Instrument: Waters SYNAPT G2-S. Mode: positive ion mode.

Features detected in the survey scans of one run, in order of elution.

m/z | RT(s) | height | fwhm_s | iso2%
657.225 | 1267 | 4.0e2 | 4 | -
488.349 | 1267 | 3.2e2 | 4 | -
158.997 | 1268 | 4.6e2 | 4 | -
474.323 | 1268 | 3.7e2 | 7 | -
341.273 | 1268 | 3.7e2 | 5 | -
529.384 | 1268 | 3.1e2 | 1 | -
395.103 | 1268 | 5.9e2 | 6 | -
336.347 | 1268 | 4.3e2 | 9 | -
546.348 | 1268 | 3.9e2 | 1 | -
562.316 | 1268 | 3.0e2 | 9 | -
372.101 | 1269 | 5.2e2 | 4 | -
512.419 | 1269 | 4.1e2 | 3 | -
614.485 | 1269 | 3.6e2 | 4 | -
369.292 | 1269 | 3.6e2 | 1 | -
435.240 | 1269 | 3.0e2 | 2 | -
391.343 | 1269 | 4.0e2 | 8 | -
332.228 | 1269 | 3.7e2 | 9 | -
357.069 | 1269 | 3.4e2 | 6 | -
317.699 | 1269 | 3.3e2 | 3 | -
397.301 | 1269 | 3.0e2 | 4 | -
270.317 | 1270 | 3.4e2 | 2 | -
370.297 | 1270 | 3.1e2 | 1 | -
452.395 | 1270 | 3.5e2 | 7 | -
466.312 | 1270 | 5.6e2 | 1 | -
551.385 | 1271 | 5.3e2 | 1 | -
564.330 | 1271 | 3.8e2 | 2 | -
479.263 | 1271 | 3.8e2 | 9 | -
317.198 | 1271 | 5.3e2 | 2 | -
170.130 | 1271 | 4.5e2 | 5 | -
230.245 | 1271 | 3.5e2 | 2 | -
544.312 | 1271 | 3.2e2 | 7 | -
563.348 | 1271 | 4.4e2 | 3 | -
467.322 | 1271 | 3.8e2 | 4 | -
545.357 | 1271 | 4.9e2 | 4 | -
551.320 | 1272 | 4.5e2 | 3 | -
317.201 | 1272 | 3.9e2 | 2 | -
463.243 | 1272 | 3.2e2 | 1 | -
595.361 | 1272 | 6.0e2 | 1 | -
382.295 | 1272 | 4.3e2 | 4 | -
433.260 | 1272 | 3.5e2 | 2 | -
